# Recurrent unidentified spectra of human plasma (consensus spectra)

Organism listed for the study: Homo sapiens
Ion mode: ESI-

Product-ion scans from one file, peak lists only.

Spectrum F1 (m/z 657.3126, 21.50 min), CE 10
112.9851   2
657.3116   100

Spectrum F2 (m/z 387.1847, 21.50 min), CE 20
386.1721   1
387.1843   100

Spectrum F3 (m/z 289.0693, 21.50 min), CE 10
84.9907   1
141.0533   7
177.0919   1
177.1284   2
221.0817   100
222.0851   9
245.1904   1
289.0692   50

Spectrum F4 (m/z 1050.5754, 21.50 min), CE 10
539.2485   100
540.2521   17

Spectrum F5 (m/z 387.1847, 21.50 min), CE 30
96.9602   3
387.1843   100

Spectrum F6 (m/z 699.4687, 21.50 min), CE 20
329.2330   29
330.2363   5
347.2435   14
348.2477   1
351.2172   5
369.2271   100
370.2305   11

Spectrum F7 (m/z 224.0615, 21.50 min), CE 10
223.0974   1
223.1340   2
223.1701   1
224.0615   100

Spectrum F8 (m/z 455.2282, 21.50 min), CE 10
455.2277   100

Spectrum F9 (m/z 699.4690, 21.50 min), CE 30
83.0498   2
115.0394   4
145.0503   9
151.0759   4
195.0639   7
201.0765   10
329.2329   55
330.2364   10
333.2054   3
347.2433   18
351.2172   28
352.2206   3
369.2269   100
370.2308   9

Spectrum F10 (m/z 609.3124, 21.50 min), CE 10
433.2799   1
609.3119   100

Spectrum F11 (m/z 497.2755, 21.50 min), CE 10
496.2700   2
496.3040   6
497.2746   100

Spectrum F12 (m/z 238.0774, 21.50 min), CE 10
102.9565   1
195.1024   1
195.1386   1
238.0771   100

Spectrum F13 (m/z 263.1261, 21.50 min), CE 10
263.0079   1
263.0931   1
263.1261   100
263.1637   1
263.2001   2

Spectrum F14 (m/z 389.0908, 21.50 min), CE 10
389.0905   100

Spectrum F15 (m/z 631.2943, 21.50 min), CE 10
383.1614   1
631.2933   100

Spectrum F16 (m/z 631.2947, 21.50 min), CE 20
113.0243   1
315.0982   1
569.2398   1
631.2938   100

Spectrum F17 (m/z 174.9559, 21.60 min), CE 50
90.9712   36
118.9660   100
148.3567   2
148.3818   5
148.3992   5
148.4120   2

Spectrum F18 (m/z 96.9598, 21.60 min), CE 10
78.9586   1
96.9597   100

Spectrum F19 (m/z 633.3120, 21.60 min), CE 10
112.9851   3
301.1182   1
457.2793   1
633.3111   100

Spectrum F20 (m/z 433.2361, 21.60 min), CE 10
152.9961   6
433.2354   100

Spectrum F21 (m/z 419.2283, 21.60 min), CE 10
376.0973   1
419.2284   100

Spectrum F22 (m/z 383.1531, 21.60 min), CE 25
96.9601   13
383.1528   100

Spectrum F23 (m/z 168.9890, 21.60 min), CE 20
68.9954   3
69.9986   1
78.9586   1
97.0651   2
108.0448   2
123.0809   1
124.8851   4
125.0967   5
125.9620   2
134.8647   1
140.9248   4
150.9146   2
166.9095   1
168.9890   100

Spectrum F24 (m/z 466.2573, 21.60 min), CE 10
465.2475   1
465.3196   1
466.2566   100

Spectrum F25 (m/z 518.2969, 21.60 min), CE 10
517.2983   3
517.3412   2
518.2964   100

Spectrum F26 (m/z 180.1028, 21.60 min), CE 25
57.0344   2
59.0136   5
66.0347   4
68.9956   6
71.0136   2
86.9862   4
92.9198   22
92.9937   42
93.0342   3
112.9854   16
122.0370   6
136.9095   5
136.9834   85
180.1027   100

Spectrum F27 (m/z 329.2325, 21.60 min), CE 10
63.9792   100
79.9916   69
155.8409   90
192.2138   85
195.9854   50
199.1865   31
214.1066   100
223.0109   33
234.7423   91
247.9795   79
261.1723   35
300.0257   37
313.1801   51

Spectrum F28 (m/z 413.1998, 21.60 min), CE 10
329.2328   3
368.9755   1
375.2166   1
377.2324   1
413.1995   100

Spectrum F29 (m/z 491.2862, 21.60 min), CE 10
175.0248   1
491.2856   100

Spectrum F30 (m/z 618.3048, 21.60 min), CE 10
461.1816   3
558.2828   100
559.2859   18
618.3039   66

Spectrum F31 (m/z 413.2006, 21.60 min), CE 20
283.0867   1
329.2336   3
330.2370   1
368.9717   1
413.2006   100

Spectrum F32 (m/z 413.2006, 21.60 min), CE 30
78.9594   1
96.9605   6
283.0866   6
284.0899   1
324.9822   1
329.2333   4
330.2374   1
333.2072   1
413.2002   100

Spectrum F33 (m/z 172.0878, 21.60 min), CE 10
156.0564   2
172.0877   100

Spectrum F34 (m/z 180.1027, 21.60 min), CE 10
112.9853   6
136.9094   1
136.9832   1
180.1026   100

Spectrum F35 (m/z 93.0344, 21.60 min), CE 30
65.0394   5
93.0343   100

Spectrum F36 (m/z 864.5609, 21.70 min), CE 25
295.2276   5
329.2330   100
330.2364   10
520.3039   5

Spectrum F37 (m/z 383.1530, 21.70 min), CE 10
383.1526   100

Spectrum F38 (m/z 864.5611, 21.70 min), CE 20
295.2276   1
329.2330   100
330.2364   10
520.3039   8

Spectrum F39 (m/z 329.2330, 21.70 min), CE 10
328.2208   1
329.2327   100

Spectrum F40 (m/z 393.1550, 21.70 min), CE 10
392.2865   1
393.1548   100
393.1854   1
393.2274   3

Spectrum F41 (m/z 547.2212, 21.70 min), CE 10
547.2204   100
547.3100   1

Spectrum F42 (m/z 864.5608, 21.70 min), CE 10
329.2327   100
330.2361   9
520.3035   9
521.3076   1
864.5597   13

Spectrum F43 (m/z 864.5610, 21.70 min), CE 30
201.1128   1
224.0689   1
295.2275   10
311.2225   1
329.2330   100
330.2363   9
520.3039   2

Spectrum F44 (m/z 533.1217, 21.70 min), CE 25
107.0507   8
121.0300   2
147.0432   5
183.0819   19
189.0173   10
211.0768   7
237.0899   77
238.0933   8
249.0536   9
255.0665   100
256.0700   11
277.0485   11
385.1057   31
386.1091   6

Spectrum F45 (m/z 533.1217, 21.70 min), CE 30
105.0351   4
107.0508   21
121.0300   7
147.0432   17
183.0819   39
189.0173   9
211.0768   11
237.0899   94
238.0933   10
249.0536   14
255.0665   100
256.0699   11
277.0486   6
385.1057   7

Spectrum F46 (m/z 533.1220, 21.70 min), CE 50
85.0303   4
105.0354   18
107.0510   100
108.0544   5
121.0303   35
123.0459   10
147.0095   14
147.0434   98
148.0468   5
149.0251   21
161.0228   13
183.0822   41
237.0903   10
255.0668   9

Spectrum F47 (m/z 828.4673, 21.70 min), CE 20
121.0292   2
145.1231   14
291.1237   5
292.1271   3
293.1393   100
294.1427   9
449.2307   2
520.3043   1

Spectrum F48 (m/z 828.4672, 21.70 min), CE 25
71.0500   1
99.0813   3
113.0969   3
121.0292   7
145.1231   56
146.1264   2
291.1236   6
292.1271   4
293.1393   100
294.1427   9
295.2277   2
449.2306   2
520.3042   1

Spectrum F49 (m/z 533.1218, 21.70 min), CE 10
237.0900   1
255.0666   16
256.0702   1
385.1057   69
386.1092   11
533.1209   100

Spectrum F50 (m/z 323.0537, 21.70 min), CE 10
175.0377   76
176.0411   5
255.0661   100
256.0696   13
323.0534   63

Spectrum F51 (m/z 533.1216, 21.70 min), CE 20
107.0506   2
183.0818   7
189.0172   7
211.0767   3
237.0898   47
238.0932   5
249.0535   4
255.0663   100
256.0698   11
277.0484   13
341.1158   2
385.1054   96
386.1089   17
533.1207   3

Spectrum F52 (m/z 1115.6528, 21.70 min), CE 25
185.0969   2
224.0692   2
242.0798   1
295.2275   34
296.2308   2
329.2331   5
351.2150   2
520.3038   100
521.3072   10
580.3250   1

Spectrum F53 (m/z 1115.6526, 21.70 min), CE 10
297.0734   1
329.2327   2
520.3034   10
580.3244   100
581.3284   11

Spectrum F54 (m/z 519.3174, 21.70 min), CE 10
518.3012   4
518.3403   2
519.1879   1
519.2850   1
519.3168   100

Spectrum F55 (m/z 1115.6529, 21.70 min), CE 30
152.9954   1
168.0428   1
170.0732   2
185.0968   2
195.1387   2
224.0689   8
242.0795   3
277.2169   4
295.2275   100
296.2308   7
329.2331   6
351.2152   2
520.3038   58
521.3077   5

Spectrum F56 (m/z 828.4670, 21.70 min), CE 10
291.1233   3
292.1268   2
293.1389   100
294.1423   8
449.2302   3
520.3038   2
828.4655   14

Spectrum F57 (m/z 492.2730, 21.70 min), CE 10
224.0614   2
291.1230   1
295.2274   2
343.2126   1
492.2723   100

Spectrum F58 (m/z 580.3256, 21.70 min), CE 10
81.0356   1
124.8355   1
175.2055   1
319.8785   1
404.4056   1
459.5611   1
511.9410   1
520.3036   64
521.3068   12
537.2506   9
559.0197   1
580.3255   100

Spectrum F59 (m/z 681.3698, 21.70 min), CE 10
112.9846   3
612.3829   2
681.3696   100

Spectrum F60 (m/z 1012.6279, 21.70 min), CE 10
253.1459   2
255.0675   100
256.0710   8
742.5393   3
1012.6252   6

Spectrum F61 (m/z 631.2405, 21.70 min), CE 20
203.0832   100
204.0864   8
253.1354   3
255.1144   74
256.1172   8
300.1103   3
301.1193   4
313.1197   4
315.0985   6
337.1555   7
365.1512   11
383.1616   31
384.1636   5
427.1506   8

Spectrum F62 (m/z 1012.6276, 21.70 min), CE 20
107.0513   2
183.0826   6
211.0772   3
255.0670   100
255.2337   1
256.0705   8
279.2337   4
742.5380   1

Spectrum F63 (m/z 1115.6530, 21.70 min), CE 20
295.2275   5
329.2332   4
520.3040   100
521.3075   9
580.3252   13

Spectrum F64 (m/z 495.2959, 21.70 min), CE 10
495.2619   1
495.2954   100

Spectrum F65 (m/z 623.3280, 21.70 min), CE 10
112.9852   1
447.2950   1
623.3272   100

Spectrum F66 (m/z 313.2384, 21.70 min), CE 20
245.0489   1
313.2383   100

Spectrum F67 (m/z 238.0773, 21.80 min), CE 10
193.1597   7
194.1629   1
195.1023   2
195.1750   1
238.0772   100

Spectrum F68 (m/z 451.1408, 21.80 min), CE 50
96.9604   100
352.1669   1
353.1796   4
383.1533   19
384.1566   3

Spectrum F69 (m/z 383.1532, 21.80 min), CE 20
96.9601   3
383.1529   100

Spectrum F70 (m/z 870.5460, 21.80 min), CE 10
112.9852   100
113.9882   1

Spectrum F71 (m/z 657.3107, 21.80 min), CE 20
112.9859   2
245.0489   3
248.9606   1
316.9477   1
383.1532   1
453.1400   1
480.2782   2
481.2811   1
589.2982   2
657.3104   100

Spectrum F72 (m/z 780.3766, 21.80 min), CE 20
245.0487   100
246.0520   9
247.0432   1

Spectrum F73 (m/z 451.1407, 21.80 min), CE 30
96.9605   8
351.1632   1
352.1667   2
353.1797   3
383.1532   100
384.1564   17

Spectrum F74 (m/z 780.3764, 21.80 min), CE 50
78.9587   1
79.9570   6
80.9649   13
96.9598   1
152.9955   2
165.0917   29
166.0951   3
245.0486   100
246.0520   9
247.0431   1

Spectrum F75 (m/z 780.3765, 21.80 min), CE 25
245.0487   100
246.0520   9
247.0429   1

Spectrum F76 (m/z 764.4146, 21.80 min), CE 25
89.0241   3
152.9955   10
170.0733   49
171.0765   4
185.0968   100
186.1001   8
295.2275   34
296.2310   4
309.2431   4
409.2357   4
449.2306   18
450.2335   3
520.3039   27
521.3076   4

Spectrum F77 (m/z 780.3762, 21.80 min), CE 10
245.0483   100
246.0515   9
247.0431   2
399.1471   1
409.2350   2
780.3749   12

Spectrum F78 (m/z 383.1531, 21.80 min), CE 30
96.9600   42
383.1529   100

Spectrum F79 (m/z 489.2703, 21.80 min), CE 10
112.9851   7
293.2121   1
489.2699   100

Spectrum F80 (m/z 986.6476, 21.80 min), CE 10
170.0729   17
174.9551   5
185.0964   100
186.0998   1
227.1279   5
228.1316   3
229.0863   28
279.2318   4
359.0441   1
419.2563   3
742.5376   32
743.5408   5
756.5533   3
986.6460   64

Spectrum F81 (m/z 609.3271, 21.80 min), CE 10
405.1411   1
540.2725   1
541.2730   1
609.3243   100

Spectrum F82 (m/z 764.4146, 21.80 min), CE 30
78.9587   4
152.9954   22
170.0733   95
171.0766   7
185.0968   100
186.1001   8
195.1386   5
224.0690   8
277.2171   7
295.2275   68
296.2309   8
309.2431   5
449.2303   14
520.3038   14

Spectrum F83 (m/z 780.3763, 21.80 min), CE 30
245.0486   100
246.0520   9
247.0434   2

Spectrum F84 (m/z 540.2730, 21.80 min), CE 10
126.9042   1
209.0940   2
333.2066   1
343.2273   4
480.3094   4
540.2727   100

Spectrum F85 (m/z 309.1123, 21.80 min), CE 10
309.1122   100

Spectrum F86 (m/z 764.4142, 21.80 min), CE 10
170.0725   2
185.0965   24
229.0859   7
367.2114   3
391.2245   1
409.2352   16
410.2379   5
433.2350   4
435.2504   7
449.2300   17
450.2337   1
520.3035   58
521.3070   10
764.4133   100

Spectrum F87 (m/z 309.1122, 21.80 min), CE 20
250.0628   1
309.1121   100

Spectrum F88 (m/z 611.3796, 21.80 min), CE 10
611.3790   100

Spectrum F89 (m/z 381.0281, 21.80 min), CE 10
301.0720   1
337.1553   6
338.1583   1
381.0277   100

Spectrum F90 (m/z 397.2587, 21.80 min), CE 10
185.0447   1
379.2477   6
397.2584   100

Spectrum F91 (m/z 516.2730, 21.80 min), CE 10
319.2271   2
369.2278   2
516.2726   100
